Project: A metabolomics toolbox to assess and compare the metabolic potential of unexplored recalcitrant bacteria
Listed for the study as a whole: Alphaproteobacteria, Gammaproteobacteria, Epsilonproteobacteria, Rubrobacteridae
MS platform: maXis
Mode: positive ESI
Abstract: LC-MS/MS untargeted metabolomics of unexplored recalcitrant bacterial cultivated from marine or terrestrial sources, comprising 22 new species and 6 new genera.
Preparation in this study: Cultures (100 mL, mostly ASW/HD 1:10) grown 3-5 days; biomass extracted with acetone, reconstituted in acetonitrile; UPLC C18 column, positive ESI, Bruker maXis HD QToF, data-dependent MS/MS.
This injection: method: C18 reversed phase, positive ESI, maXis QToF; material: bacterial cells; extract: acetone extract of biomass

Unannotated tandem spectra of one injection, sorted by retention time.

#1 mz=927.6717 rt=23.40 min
Peak m/z	height
90.977	6
226.952	6
645.416	5
927.672	999

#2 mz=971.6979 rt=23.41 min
Peak m/z	height
90.976	20
158.964	11
226.951	17
362.925	12
430.913	17
498.903	5
689.444	9
771.524	6
971.698	999

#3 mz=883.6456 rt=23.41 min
Peak m/z	height
90.976	5
226.951	9
883.646	999

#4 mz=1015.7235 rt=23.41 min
Peak m/z	height
90.977	14
226.952	13
362.927	9
733.468	12
805.488	7
815.548	12
816.546	6
1015.724	999

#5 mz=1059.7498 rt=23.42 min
Peak m/z	height
90.977	16
226.951	12
777.493	34
778.498	12
849.522	11
859.575	21
860.577	12
1059.751	999

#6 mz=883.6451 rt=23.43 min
Peak m/z	height
90.977	5
226.952	11
883.646	999

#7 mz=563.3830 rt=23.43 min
Peak m/z	height
90.977	39
226.951	112
362.927	24
561.397	35
563.383	999

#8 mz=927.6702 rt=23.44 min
Peak m/z	height
90.976	8
226.952	12
430.913	7
927.672	999

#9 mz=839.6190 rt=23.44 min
Peak m/z	height
90.977	64
158.964	14
226.951	76
294.937	12
362.926	54
430.914	42
839.620	999

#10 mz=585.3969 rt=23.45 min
Peak m/z	height
227.200	7
585.396	999

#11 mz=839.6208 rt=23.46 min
Peak m/z	height
90.976	45
158.964	12
226.951	50
294.939	7
362.926	40
430.914	24
839.620	999

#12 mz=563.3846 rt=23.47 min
Peak m/z	height
90.977	59
158.964	11
226.951	177
362.927	20
561.398	52
563.383	999

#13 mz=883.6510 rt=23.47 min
Peak m/z	height
90.976	18
226.951	37
883.645	999

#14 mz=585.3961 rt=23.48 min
Peak m/z	height
227.201	5
309.279	6
585.396	999

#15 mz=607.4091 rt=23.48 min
Peak m/z	height
90.976	6
226.950	9
227.200	10
265.962	11
309.280	8
575.375	5
605.422	17
607.410	999

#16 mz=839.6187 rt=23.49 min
Peak m/z	height
90.976	79
158.964	23
226.951	99
294.938	12
362.926	67
430.914	63
839.621	999

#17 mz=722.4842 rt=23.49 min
Peak m/z	height
90.977	9
226.951	15
307.265	15
309.280	11
585.397	27
585.897	16
586.400	10
720.976	9
722.485	999

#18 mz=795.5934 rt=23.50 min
Peak m/z	height
226.952	14
795.595	999

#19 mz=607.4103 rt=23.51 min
Peak m/z	height
226.952	11
227.201	9
265.964	12
309.280	7
605.423	13
607.410	999

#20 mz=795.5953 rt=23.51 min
Peak m/z	height
226.952	20
795.594	999

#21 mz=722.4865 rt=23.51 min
Peak m/z	height
226.950	10
307.263	12
309.279	11
585.400	10
719.966	10
720.469	11
722.485	999

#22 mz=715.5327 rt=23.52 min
Peak m/z	height
226.952	30
713.493	38
713.992	32
715.532	999

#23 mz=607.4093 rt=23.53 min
Peak m/z	height
226.952	14
227.200	12
265.962	15
309.280	7
575.377	9
605.422	9
607.410	999

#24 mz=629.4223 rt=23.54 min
Peak m/z	height
309.279	11
594.407	9
598.403	7
629.423	999

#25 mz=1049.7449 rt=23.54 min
Peak m/z	height
158.965	14
226.951	18
769.504	27
1049.746	999

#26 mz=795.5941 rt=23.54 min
Peak m/z	height
226.952	48
795.594	999

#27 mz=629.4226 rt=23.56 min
Peak m/z	height
227.201	22
309.279	11
629.422	999

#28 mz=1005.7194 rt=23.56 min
Peak m/z	height
90.977	11
226.951	9
725.479	16
797.501	6
1003.706	7
1005.720	999

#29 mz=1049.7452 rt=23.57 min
Peak m/z	height
90.976	8
226.951	9
769.505	30
770.510	15
841.527	11
1049.745	999

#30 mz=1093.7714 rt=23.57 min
Peak m/z	height
226.952	22
813.528	37
814.537	19
1093.771	999

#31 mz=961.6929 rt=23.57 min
Peak m/z	height
90.977	8
226.950	9
959.681	7
961.694	999

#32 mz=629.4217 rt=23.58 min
Peak m/z	height
227.201	14
309.279	9
629.423	999

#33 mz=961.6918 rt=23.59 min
Peak m/z	height
90.977	10
226.951	10
681.454	7
961.693	999

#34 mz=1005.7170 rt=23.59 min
Peak m/z	height
90.977	9
158.965	7
226.951	10
725.478	10
797.500	11
1005.720	999

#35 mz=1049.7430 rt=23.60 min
Peak m/z	height
90.977	12
226.952	12
769.507	20
770.505	15
1049.746	999

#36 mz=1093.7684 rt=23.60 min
Peak m/z	height
90.976	16
226.951	18
813.532	49
814.535	30
1093.771	999

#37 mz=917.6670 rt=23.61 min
Peak m/z	height
226.951	10
915.659	10
917.667	999

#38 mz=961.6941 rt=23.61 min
Peak m/z	height
90.977	7
681.455	7
961.694	999

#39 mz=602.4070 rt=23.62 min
Peak m/z	height
226.950	10
265.963	9
602.407	999

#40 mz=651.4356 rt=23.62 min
Peak m/z	height
227.200	19
309.278	11
649.447	24
651.436	999

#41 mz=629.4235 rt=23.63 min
Peak m/z	height
549.351	14
627.516	17
629.423	999

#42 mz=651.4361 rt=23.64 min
Peak m/z	height
227.201	19
309.278	10
571.360	10
571.862	7
579.362	8
649.449	18
651.435	999

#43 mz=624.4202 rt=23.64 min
Peak m/z	height
227.201	7
624.420	999

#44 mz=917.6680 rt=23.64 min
Peak m/z	height
917.666	999

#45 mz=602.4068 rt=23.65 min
Peak m/z	height
601.442	14
602.408	999

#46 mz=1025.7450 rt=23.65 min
Peak m/z	height
226.950	16
549.311	13
727.497	14
743.492	12
1023.730	285
1025.745	999

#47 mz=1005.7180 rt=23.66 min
Peak m/z	height
1004.729	8
1005.235	5
1005.719	999

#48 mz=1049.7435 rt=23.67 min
Peak m/z	height
767.491	13
768.493	6
771.518	15
772.522	7
1049.744	999

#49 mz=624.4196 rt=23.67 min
Peak m/z	height
624.420	999

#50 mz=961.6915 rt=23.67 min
Peak m/z	height
961.694	999

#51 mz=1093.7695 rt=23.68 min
Peak m/z	height
90.976	10
226.952	8
811.516	28
812.516	15
813.526	10
815.546	25
816.549	16
887.565	8
1093.770	999

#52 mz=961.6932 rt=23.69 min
Peak m/z	height
961.694	999

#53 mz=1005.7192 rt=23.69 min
Peak m/z	height
723.464	5
727.495	7
1005.720	999

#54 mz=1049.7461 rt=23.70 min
Peak m/z	height
90.977	6
767.487	16
768.491	10
771.523	15
843.542	6
1049.746	999

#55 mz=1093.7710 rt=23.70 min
Peak m/z	height
226.951	9
811.513	24
812.519	9
815.543	24
816.549	12
883.537	9
1093.771	999

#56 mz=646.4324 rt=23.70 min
Peak m/z	height
580.393	30
580.895	17
612.920	7
646.433	999

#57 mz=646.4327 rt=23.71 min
Peak m/z	height
307.262	11
580.391	26
580.895	10
612.419	18
612.920	12
646.432	999

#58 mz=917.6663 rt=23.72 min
Peak m/z	height
90.976	6
226.951	12
362.925	6
430.913	5
917.666	999

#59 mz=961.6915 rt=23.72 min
Peak m/z	height
90.976	5
226.951	6
961.693	999

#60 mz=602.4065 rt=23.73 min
Peak m/z	height
90.976	9
226.952	19
599.912	12
600.413	7
602.407	999
